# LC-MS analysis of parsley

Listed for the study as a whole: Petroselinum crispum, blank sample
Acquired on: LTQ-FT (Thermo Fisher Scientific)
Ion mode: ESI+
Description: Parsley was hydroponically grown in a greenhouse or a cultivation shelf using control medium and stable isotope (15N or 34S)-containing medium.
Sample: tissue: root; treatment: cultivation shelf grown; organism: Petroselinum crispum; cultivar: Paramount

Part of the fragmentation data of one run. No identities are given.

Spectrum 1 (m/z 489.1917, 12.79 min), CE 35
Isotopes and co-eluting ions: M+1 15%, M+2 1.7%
146.8876|1.00

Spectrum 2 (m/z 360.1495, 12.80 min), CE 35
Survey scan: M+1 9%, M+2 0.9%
126.9838|0.07,180.0666|0.07,197.8954|0.03,276.8631|0.05,288.9542|0.14,306.7364|0.15,324.2943|0.33,325.0140|1.00,342.2773|0.10,342.9844|0.83

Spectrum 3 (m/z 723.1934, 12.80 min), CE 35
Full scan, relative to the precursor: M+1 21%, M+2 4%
399.0316|0.91,440.9897|0.91,552.1858|1.00

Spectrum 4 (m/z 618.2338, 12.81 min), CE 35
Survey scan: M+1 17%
276.1774|1.00,282.3542|0.16,336.9628|0.24,571.2446|0.26

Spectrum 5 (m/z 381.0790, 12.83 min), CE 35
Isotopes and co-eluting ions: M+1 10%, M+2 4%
200.9890|0.95,204.0484|0.05,219.0032|1.00,235.1399|0.04,363.1328|0.03

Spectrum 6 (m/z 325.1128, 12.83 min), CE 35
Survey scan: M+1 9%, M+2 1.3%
127.0031|0.11,144.9777|0.20,162.9692|0.32,258.9429|0.15,268.1773|0.32,269.2867|0.10,270.9936|0.33,288.3061|0.18,288.9167|1.00,306.9969|0.10

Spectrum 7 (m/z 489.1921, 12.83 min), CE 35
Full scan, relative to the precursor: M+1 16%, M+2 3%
401.2545|1.00

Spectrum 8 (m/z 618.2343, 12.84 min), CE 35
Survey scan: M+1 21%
276.2705|1.00,335.0934|0.24,336.2407|0.36,350.8586|0.17,485.0032|0.31

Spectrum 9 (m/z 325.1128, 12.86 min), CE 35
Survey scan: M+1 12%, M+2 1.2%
126.9635|0.09,144.9794|0.15,162.9293|0.28,247.0540|0.04,253.0521|0.08,258.8731|0.13,268.1537|0.10,271.0367|0.29,288.7755|1.00,306.9940|0.08

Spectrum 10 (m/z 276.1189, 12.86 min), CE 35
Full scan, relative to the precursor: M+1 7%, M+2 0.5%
129.9432|0.30,146.9382|1.00,259.1778|0.02

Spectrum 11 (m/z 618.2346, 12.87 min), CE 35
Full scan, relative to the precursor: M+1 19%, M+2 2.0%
309.8389|1.00,336.3811|0.74,485.0630|0.46,559.0850|0.42

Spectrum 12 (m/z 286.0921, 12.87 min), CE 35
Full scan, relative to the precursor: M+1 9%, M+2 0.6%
123.9166|1.00

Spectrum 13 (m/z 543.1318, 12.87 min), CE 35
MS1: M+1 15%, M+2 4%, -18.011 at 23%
363.1058|0.25,381.1205|1.00

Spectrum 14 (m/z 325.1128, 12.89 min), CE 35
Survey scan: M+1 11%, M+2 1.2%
127.0326|0.10,144.9787|0.15,162.8736|0.26,247.0831|0.03,253.0041|0.09,258.9217|0.13,268.1934|0.06,271.0715|0.28,288.8017|1.00,307.0257|0.07

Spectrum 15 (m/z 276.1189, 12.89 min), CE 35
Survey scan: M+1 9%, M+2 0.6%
130.0366|0.32,146.9520|1.00,259.1035|0.02

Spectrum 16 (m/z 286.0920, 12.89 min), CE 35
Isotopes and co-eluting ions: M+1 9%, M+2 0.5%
123.9197|1.00

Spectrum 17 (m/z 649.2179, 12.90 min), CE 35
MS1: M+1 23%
222.9725|0.02,288.9165|0.32,306.1545|0.04,306.8047|0.03,325.0336|1.00,410.4603|0.03,486.9391|0.47

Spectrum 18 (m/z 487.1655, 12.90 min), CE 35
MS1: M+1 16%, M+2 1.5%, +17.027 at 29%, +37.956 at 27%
252.8404|0.32,287.6512|0.27,325.1317|1.00,401.5236|0.29

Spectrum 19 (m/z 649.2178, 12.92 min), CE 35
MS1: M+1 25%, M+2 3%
253.1573|0.06,289.1666|0.09,307.2543|0.06,325.0806|1.00,367.7311|0.04,468.2875|0.06,469.3852|0.04,594.9413|0.04,612.7687|0.04,631.0286|0.04

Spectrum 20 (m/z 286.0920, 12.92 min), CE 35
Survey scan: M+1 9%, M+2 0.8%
123.9350|1.00

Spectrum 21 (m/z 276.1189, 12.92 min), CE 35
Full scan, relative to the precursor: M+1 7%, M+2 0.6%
129.9430|0.31,146.9518|1.00

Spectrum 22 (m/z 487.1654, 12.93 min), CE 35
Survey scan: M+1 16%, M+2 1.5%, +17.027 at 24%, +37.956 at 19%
223.0422|0.34,242.3129|0.38,253.1777|0.86,324.9920|1.00

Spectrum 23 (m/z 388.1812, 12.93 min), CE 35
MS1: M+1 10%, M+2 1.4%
126.9718|0.40,144.8578|0.27,162.7943|0.40,208.1230|0.34,226.0113|0.42,258.8835|0.25,289.0494|0.51,306.9133|0.25,324.3147|0.11,325.0118|1.00

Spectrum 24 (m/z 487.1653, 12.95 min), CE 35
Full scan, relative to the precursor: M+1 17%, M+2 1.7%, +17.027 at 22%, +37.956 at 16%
242.1598|0.34,288.8645|1.00,306.9698|0.24,309.0819|0.34,324.9864|0.86

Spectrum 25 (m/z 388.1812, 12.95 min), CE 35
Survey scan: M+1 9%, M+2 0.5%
126.9507|0.35,144.9418|0.34,162.9051|0.34,208.0334|0.28,225.9906|0.36,258.8829|0.22,288.8812|0.58,306.8325|0.22,324.0985|0.09,324.8985|1.00

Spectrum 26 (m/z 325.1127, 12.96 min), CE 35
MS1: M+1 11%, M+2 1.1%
126.9226|0.07,144.9835|0.12,162.9352|0.24,252.9471|0.06,258.9841|0.11,268.1948|0.05,269.2013|0.24,271.1711|0.26,288.8211|1.00,307.0759|0.09

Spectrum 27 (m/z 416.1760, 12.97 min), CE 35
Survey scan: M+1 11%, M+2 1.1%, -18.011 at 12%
126.9920|0.10,144.9066|0.05,162.9644|0.15,236.0392|1.00,253.9755|0.26,259.0295|0.11,288.9432|0.22,307.0131|0.11,325.0234|0.63,342.8809|0.13

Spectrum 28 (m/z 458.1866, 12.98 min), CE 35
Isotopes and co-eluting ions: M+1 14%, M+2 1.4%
324.3111|0.92,325.1189|1.00,374.8337|0.84,441.2709|0.85

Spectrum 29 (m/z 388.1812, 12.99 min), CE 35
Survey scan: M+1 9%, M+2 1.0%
126.9899|0.31,144.8749|0.20,162.8660|0.28,208.0323|0.32,226.0255|0.43,258.9022|0.19,276.9807|0.06,288.9456|0.45,306.8513|0.11,324.8345|1.00

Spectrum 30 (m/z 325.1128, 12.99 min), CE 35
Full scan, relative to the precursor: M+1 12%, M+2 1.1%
126.9841|0.07,144.9097|0.13,162.8764|0.24,247.0505|0.03,253.0328|0.07,258.7973|0.12,269.1657|0.11,270.9787|0.29,288.8511|1.00,306.9774|0.09

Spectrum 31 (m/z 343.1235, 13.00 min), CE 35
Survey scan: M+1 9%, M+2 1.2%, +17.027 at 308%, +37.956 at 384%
205.9282|0.16,272.1453|0.15,289.8952|0.55,325.1500|0.99,326.1403|1.00

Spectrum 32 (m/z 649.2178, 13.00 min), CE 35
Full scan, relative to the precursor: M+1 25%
516.6110|1.00

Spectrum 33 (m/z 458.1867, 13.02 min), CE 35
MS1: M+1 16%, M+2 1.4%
133.1923|1.00,277.9942|0.76,285.2122|0.76

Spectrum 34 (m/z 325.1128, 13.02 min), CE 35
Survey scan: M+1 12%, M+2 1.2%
126.9643|0.07,144.9821|0.14,162.9145|0.26,253.0869|0.07,258.9593|0.11,268.1870|0.03,269.1700|0.10,270.9327|0.30,288.8152|1.00,307.0144|0.09

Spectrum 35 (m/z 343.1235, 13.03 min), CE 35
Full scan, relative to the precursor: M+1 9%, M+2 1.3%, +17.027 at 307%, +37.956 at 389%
127.1512|0.06,145.0761|0.07,181.1439|0.17,260.1463|0.07,272.1716|0.12,288.9025|0.12,289.9722|0.17,298.1115|0.05,324.7500|0.36,326.0995|1.00

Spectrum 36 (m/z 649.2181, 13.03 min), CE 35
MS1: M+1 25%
383.3881|0.69,564.4675|1.00

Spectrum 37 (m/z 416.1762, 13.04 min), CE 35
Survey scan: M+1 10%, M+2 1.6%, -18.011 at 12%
126.9977|0.12,236.0762|1.00,253.8318|0.21,258.8398|0.15,288.8458|0.22,306.9910|0.09,324.9214|0.49,342.7137|0.06,397.4075|0.10,398.2503|0.09

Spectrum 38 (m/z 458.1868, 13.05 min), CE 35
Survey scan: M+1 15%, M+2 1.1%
277.7787|1.00,330.0110|0.90

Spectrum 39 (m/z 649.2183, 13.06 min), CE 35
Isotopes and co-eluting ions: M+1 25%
486.1570|0.35,590.5450|1.00,621.7729|0.35,632.3662|0.49

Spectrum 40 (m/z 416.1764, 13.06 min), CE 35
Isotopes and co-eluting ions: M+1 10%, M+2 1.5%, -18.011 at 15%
126.8813|0.09,144.8972|0.12,162.9731|0.11,236.1277|1.00,254.0219|0.23,258.9252|0.11,288.9198|0.37,324.8802|0.76,342.9552|0.06,398.2741|0.08

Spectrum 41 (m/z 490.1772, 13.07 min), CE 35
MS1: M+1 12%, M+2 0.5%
147.9301|1.00,309.9290|0.09,327.7683|0.07

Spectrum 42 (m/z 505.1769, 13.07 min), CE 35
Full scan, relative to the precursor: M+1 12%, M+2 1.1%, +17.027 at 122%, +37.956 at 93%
224.0796|0.25,290.2383|0.11,297.0700|0.13,324.9120|0.84,326.0603|1.00,342.2203|0.45,349.3544|0.11

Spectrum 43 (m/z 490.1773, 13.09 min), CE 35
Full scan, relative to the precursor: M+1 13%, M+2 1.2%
147.9131|1.00,310.1103|0.06

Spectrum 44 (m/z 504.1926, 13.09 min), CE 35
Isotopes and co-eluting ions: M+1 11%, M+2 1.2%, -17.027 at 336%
271.4521|0.29,288.3922|0.29,307.5157|0.29,325.0913|1.00,486.8951|0.29

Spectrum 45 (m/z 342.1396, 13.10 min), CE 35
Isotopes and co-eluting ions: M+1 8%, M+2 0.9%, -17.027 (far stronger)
163.0634|0.06,179.9109|0.08,223.0219|0.02,253.0603|0.02,270.9022|0.08,288.2344|0.07,289.0159|0.43,306.9811|0.05,325.0218|1.00

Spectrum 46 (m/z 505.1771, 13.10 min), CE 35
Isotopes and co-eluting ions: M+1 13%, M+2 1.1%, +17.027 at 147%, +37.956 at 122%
268.4101|0.45,306.5147|0.39,325.8148|1.00,461.5182|0.28

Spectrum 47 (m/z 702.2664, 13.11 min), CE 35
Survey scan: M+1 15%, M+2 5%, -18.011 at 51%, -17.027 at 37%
348.3553|0.20,378.1417|0.15,394.8100|0.10,438.4941|0.12,503.7097|0.15,510.1403|0.10,521.6309|0.15,540.0541|1.00,540.7010|0.23,683.8953|0.10

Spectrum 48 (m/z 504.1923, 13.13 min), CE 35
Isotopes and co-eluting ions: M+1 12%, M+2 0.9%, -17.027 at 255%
247.2976|0.12,271.0309|0.20,288.8385|0.23,304.9324|0.09,324.9782|1.00

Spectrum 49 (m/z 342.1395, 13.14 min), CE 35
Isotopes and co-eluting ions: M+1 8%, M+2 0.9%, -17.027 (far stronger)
126.9520|0.02,162.8672|0.08,180.0828|0.17,271.1544|0.08,288.9485|0.42,325.0646|1.00

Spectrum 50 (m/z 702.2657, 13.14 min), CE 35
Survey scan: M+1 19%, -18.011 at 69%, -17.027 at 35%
269.9995|0.49,342.2779|0.54,378.0890|1.00,504.3152|0.44,521.9848|0.81,539.6190|0.54,684.3616|0.64

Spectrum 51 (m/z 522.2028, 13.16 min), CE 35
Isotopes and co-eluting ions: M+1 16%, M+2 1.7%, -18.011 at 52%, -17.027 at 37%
297.8298|0.36,325.0649|1.00,342.6890|0.41,487.1393|0.14,503.7534|0.07,504.5408|0.09

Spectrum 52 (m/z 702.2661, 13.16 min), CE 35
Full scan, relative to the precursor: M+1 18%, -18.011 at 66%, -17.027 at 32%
302.2619|1.00,377.7773|0.71,419.1129|0.63,539.8461|0.56,586.8963|0.63

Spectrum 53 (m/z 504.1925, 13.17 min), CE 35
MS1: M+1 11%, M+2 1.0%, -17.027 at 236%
288.9385|0.17,325.0594|1.00,340.3600|0.13,486.6856|0.36

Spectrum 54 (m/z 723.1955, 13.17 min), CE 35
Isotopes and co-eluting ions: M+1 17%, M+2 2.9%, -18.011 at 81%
234.9733|0.12,325.0427|1.00,326.1472|0.11,355.6949|0.24,561.2672|0.20

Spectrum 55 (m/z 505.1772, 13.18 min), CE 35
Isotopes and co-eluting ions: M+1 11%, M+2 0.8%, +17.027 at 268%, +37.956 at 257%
162.9535|0.24,248.2000|0.40,271.0104|0.17,272.2542|0.29,282.3075|0.22,289.8559|0.51,325.9619|1.00,458.8793|0.40,460.5113|0.27,488.2514|0.51

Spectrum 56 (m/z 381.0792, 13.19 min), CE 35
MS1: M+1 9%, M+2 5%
200.9995|1.00,219.0417|0.85

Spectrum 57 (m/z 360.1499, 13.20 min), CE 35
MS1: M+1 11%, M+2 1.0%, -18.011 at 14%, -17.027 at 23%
162.9631|0.02,179.9809|0.05,198.1201|0.06,258.7639|0.02,288.9247|0.15,306.9908|0.12,324.3345|0.17,324.9891|1.00,342.1755|0.09,342.8221|0.70

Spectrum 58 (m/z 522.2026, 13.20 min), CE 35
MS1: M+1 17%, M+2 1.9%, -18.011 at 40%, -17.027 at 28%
198.1534|0.12,253.2251|0.13,288.3253|0.11,296.2845|0.20,298.3702|0.37,306.7891|0.11,324.9026|0.47,342.9622|1.00,503.5551|0.15

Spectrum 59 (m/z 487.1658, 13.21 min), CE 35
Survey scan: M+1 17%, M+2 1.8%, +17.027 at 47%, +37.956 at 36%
300.4883|1.00,327.3860|1.00,378.1102|0.90,452.9588|0.79

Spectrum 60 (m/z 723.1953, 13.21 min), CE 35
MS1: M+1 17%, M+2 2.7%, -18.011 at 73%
219.0723|0.24,325.1453|1.00,380.3551|0.16,559.0118|0.31,560.1215|0.30

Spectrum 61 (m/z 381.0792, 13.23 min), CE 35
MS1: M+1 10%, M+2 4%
200.9975|0.99,219.0273|1.00

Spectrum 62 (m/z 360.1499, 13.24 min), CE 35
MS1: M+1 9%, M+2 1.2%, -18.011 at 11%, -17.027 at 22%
162.8491|0.04,179.9479|0.06,198.1018|0.08,277.0001|0.04,288.9836|0.17,306.9312|0.11,324.3221|0.19,324.9617|1.00,342.0338|0.16,342.8337|0.83

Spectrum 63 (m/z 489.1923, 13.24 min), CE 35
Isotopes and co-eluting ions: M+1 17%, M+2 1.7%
243.1722|0.60,355.0737|1.00,401.1218|0.83,444.3423|0.72

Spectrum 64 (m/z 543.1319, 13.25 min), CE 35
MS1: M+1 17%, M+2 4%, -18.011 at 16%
363.1215|0.39,381.1295|1.00

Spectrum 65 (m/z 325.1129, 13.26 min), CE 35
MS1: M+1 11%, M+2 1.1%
126.9301|0.10,144.9895|0.19,162.9573|0.31,253.0569|0.10,258.7462|0.16,268.1484|0.36,271.0940|0.33,288.2966|0.16,288.9035|1.00,306.9732|0.09

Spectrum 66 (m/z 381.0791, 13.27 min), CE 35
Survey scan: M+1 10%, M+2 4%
200.9647|1.00,219.0096|0.90,362.2909|0.04

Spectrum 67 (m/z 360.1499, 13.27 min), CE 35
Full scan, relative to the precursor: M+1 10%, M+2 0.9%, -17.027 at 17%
162.9792|0.05,179.9206|0.11,198.2010|0.05,258.7815|0.05,288.9243|0.22,306.8944|0.12,324.3791|0.32,325.0000|0.98,341.7371|0.06,342.9146|1.00

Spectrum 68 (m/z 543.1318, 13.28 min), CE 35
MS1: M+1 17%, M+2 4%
363.1842|0.42,381.2182|1.00

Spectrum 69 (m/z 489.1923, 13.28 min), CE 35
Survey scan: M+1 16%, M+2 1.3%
233.1033|1.00,313.2936|0.70,321.4504|0.70,471.2601|0.82

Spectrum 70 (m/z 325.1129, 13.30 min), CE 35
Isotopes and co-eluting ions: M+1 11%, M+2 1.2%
126.9940|0.08,144.9649|0.15,162.8768|0.25,253.1510|0.07,258.8975|0.12,268.1680|0.40,269.2002|0.09,271.0441|0.27,288.8122|1.00,307.0539|0.07

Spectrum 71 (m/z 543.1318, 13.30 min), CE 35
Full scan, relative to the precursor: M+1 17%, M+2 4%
363.0973|0.46,381.1342|1.00

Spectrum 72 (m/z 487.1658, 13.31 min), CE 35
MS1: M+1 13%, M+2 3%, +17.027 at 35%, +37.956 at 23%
233.2450|1.00,283.2473|0.37,469.2760|0.46

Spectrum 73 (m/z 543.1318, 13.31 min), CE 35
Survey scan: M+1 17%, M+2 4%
363.1157|0.50,364.1964|0.05,381.1339|1.00,382.1494|0.10

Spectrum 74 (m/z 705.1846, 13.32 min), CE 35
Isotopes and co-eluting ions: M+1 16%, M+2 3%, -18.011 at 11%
363.1536|0.06,381.0558|0.10,525.2758|0.28,533.0694|0.10,533.7614|0.02,543.2021|1.00

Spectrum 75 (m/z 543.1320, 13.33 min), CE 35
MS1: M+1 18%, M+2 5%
363.1164|0.50,364.2227|0.05,381.1364|1.00,382.2403|0.10

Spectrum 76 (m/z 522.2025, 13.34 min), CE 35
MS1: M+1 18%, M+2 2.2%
270.3589|1.00,272.3705|0.27,284.5499|0.16,290.1505|0.64,298.4849|0.62,299.5135|0.49,344.0137|0.20,505.0084|0.23

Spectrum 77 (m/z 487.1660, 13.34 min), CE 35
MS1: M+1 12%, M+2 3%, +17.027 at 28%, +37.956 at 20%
230.3338|0.68,325.2850|1.00

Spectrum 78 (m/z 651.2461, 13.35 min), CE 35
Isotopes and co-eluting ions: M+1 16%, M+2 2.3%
341.1222|1.00,499.1262|0.83,560.9816|0.89,577.4973|0.56

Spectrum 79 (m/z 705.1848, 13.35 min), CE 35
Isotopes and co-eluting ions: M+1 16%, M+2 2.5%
362.3615|0.05,363.1889|0.06,381.1552|0.10,525.1811|0.30,533.0117|0.18,533.7133|0.04,543.3040|1.00

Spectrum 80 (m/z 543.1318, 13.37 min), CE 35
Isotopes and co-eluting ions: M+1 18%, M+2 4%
363.1166|0.54,364.1234|0.06,381.1312|1.00,382.1277|0.10

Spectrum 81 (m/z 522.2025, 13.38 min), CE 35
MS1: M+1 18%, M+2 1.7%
299.7504|0.96,352.7849|1.00,505.1528|0.59

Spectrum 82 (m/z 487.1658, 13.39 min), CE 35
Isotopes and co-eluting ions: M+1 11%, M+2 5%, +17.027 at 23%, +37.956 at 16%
260.3864|1.00,261.0842|0.40,397.1111|0.87

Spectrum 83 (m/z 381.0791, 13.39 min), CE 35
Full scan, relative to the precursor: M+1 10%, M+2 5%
200.9311|1.00,201.9995|0.69,219.0261|0.88,220.0408|0.43,236.1591|0.05,308.3334|0.04,354.7556|0.06,364.1645|0.10

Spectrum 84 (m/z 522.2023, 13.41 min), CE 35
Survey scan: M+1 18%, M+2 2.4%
343.2846|0.74,453.0443|1.00,504.9943|0.49,505.8934|0.65

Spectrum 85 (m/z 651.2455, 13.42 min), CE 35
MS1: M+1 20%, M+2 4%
429.2373|0.69,484.4861|1.00,488.7497|0.62,519.1899|0.55

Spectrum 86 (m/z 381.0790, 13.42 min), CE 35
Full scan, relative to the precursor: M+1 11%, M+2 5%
200.9604|1.00,202.0135|0.29,219.0462|0.77,220.0527|0.32,235.1703|0.05,253.1606|0.03,315.9955|0.03,363.3318|0.03

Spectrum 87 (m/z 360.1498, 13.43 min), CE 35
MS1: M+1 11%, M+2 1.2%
163.0076|0.07,168.8260|0.09,277.1861|0.11,282.9714|0.06,288.1302|0.10,289.7841|0.05,308.1425|0.06,318.1927|0.07,325.8636|1.00,343.8491|0.72

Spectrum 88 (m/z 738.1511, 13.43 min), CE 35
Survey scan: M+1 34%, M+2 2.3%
305.0031|0.19,376.7789|0.16,394.9050|0.42,484.2145|0.15,485.1509|0.17,515.5270|0.16,556.9030|0.67,574.9428|1.00,631.9909|0.14,719.0771|0.15

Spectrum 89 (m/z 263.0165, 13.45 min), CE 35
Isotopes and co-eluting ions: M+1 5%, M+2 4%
83.9117|0.12,129.0149|0.25,130.0649|0.48,133.9364|0.05,147.0500|1.00,206.0828|0.05,209.1628|0.17,217.1419|0.07,227.0590|0.54,245.1749|0.45

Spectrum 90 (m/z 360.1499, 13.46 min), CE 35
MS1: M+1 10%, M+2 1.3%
179.9870|0.10,215.0125|0.09,271.0073|0.13,272.1235|0.18,277.6915|0.08,307.8565|0.23,318.9901|0.08,325.7807|1.00,343.1236|0.27,343.9247|0.87

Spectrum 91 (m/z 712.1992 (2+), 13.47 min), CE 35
288.0686|0.02,289.0020|0.04,324.7160|0.03,369.5153|0.04,370.1868|0.18,540.0674|0.18,541.0060|1.00,737.2203|0.09,738.2480|0.03,739.2136|0.11

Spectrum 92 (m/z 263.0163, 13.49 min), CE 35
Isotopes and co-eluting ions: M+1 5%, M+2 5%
83.9501|0.13,128.9893|0.31,130.0383|0.66,147.0374|1.00,199.0724|0.11,209.0651|0.15,217.0576|0.21,227.1440|0.69,245.1621|0.67,246.1192|0.10

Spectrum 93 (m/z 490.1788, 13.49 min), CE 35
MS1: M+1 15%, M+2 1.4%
146.9956|0.04,148.0188|1.00,324.8051|0.05,392.2830|0.08,427.4091|0.04,471.5146|0.08,473.4352|0.11

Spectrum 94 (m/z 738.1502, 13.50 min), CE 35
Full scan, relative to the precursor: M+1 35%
275.0624|0.09,294.1573|0.09,395.0421|0.49,396.0665|0.09,485.0429|0.14,488.1424|0.09,515.0217|0.30,557.8387|0.19,565.8394|0.12,575.1015|1.00

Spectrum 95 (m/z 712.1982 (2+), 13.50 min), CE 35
369.3599|0.05,370.0338|0.15,396.9846|0.06,451.1711|0.04,540.4295|0.49,541.2316|1.00,591.8815|0.05,694.0974|0.03,738.5136|0.03,739.1693|0.18

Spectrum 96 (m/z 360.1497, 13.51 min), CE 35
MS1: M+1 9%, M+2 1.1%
146.0349|0.07,245.2159|0.08,308.0079|0.19,316.1836|0.06,319.2955|0.07,325.9107|0.44,329.3705|0.07,333.2578|0.12,342.7398|0.41,343.8148|1.00

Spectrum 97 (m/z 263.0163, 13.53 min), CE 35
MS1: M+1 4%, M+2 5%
83.9835|0.08,128.9716|0.16,130.0263|0.29,147.0569|0.47,199.1230|0.11,209.1158|0.17,217.0864|0.20,227.0352|0.53,228.0357|0.17,244.9906|1.00

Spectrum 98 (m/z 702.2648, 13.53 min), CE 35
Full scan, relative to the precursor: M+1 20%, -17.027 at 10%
317.3298|0.46,612.3158|0.87,684.3929|1.00

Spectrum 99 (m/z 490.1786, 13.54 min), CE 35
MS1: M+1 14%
147.9511|1.00,258.2122|0.07,294.1472|0.09,361.1826|0.07,454.2868|0.06,472.2733|0.10,480.9933|0.07

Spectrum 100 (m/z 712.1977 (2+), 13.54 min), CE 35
288.7892|0.05,369.3077|0.07,370.0490|0.12,459.7971|0.04,540.2510|0.28,541.0383|1.00,737.1719|0.03,739.2239|0.20

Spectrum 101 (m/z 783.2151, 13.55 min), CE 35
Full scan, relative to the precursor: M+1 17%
440.0947|0.87,694.5833|1.00

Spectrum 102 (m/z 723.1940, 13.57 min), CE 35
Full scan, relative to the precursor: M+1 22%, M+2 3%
423.6437|1.00,500.0095|0.91

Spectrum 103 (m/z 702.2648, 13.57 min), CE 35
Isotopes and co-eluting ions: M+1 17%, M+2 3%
443.2666|0.29,472.4050|0.64,491.7980|1.00,503.7460|0.23,506.0460|0.23,683.8898|0.55

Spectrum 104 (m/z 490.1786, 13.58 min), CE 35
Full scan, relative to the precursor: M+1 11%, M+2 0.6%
147.9870|1.00,209.1181|0.08,258.1219|0.08,303.2426|0.06,358.3027|0.08,361.2407|0.15,362.7601|0.17,392.1708|0.07,402.2943|0.07,454.2972|0.06

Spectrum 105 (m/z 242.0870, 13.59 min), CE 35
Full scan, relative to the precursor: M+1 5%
109.9961|0.03,188.8027|0.15,196.2495|0.03,198.1048|0.03,209.9011|0.13,223.9856|1.00,224.9717|0.27

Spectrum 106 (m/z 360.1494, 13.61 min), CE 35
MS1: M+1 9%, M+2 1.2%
162.8064|0.04,180.0607|0.05,198.1174|0.04,259.1839|0.04,276.7874|0.07,288.9912|0.14,306.7614|0.17,324.8013|1.00,342.2807|0.24,342.9559|0.83

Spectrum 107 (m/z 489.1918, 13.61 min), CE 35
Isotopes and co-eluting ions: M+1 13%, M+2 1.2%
147.1494|1.00,240.2572|0.50,308.9330|0.39,342.1832|0.22,352.3190|0.34,359.7278|0.47,426.3525|0.33,471.3713|0.72,473.8432|0.39

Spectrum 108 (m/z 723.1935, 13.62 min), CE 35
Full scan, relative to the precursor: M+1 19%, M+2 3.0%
441.1367|0.67,473.2208|0.33,502.5783|0.32,559.3096|0.52,560.2133|1.00,591.3689|0.51,693.0650|0.57,705.3134|0.52

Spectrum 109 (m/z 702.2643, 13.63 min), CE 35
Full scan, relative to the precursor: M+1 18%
539.8630|0.52,620.9498|1.00,628.7500|0.60

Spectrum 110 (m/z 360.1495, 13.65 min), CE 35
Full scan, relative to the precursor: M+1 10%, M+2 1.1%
162.9641|0.04,180.0785|0.05,198.1786|0.07,276.7494|0.06,288.9836|0.15,306.9263|0.09,324.1364|0.08,324.9864|1.00,341.8185|0.15,342.8691|0.95

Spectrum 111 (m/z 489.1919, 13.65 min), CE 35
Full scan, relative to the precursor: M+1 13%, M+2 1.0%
324.2866|1.00,373.2832|0.47,398.0826|0.45,471.2154|0.61

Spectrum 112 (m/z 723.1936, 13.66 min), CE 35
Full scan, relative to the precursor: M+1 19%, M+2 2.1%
218.1727|0.24,348.1537|0.49,358.2355|0.86,359.1630|0.23,360.3696|0.71,380.1486|0.32,543.2211|0.47,559.4573|0.31,560.1219|1.00,572.7103|0.25

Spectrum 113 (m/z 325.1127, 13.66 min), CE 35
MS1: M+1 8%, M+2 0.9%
144.9482|0.02,162.9316|0.04,212.0769|0.03,268.1462|1.00,269.2484|0.19,271.0486|0.03,288.9678|0.09,306.9508|0.04

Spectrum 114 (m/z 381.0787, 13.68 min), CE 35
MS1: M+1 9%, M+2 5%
201.0011|1.00,219.0242|0.84,260.9934|0.02,290.9928|0.04,320.9498|0.14,349.1906|0.03,362.1241|0.06,363.1313|0.19

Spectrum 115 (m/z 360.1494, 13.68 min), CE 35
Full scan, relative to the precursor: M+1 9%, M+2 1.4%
126.9350|0.03,162.9180|0.05,180.0268|0.04,198.1406|0.05,288.9845|0.16,306.7816|0.09,324.7994|1.00,341.2897|0.03,342.2574|0.18,342.9802|0.73

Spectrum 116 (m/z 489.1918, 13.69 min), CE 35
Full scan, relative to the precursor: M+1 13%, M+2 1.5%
146.8608|0.73,252.2886|0.48,309.2206|0.94,360.1523|0.73,373.3895|0.63,398.9232|0.74,453.5245|0.78,457.5009|0.48,471.3293|1.00

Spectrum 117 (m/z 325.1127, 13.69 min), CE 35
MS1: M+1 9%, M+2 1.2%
162.9341|0.03,212.1254|0.03,268.1302|1.00,269.1566|0.17,271.0662|0.02,288.8580|0.08,306.9411|0.04

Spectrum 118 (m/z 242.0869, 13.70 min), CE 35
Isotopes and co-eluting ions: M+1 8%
79.9810|0.03,129.9557|0.02,156.0807|0.02,188.8937|0.18,196.0199|0.02,209.8941|0.17,223.9100|1.00,224.9109|0.29
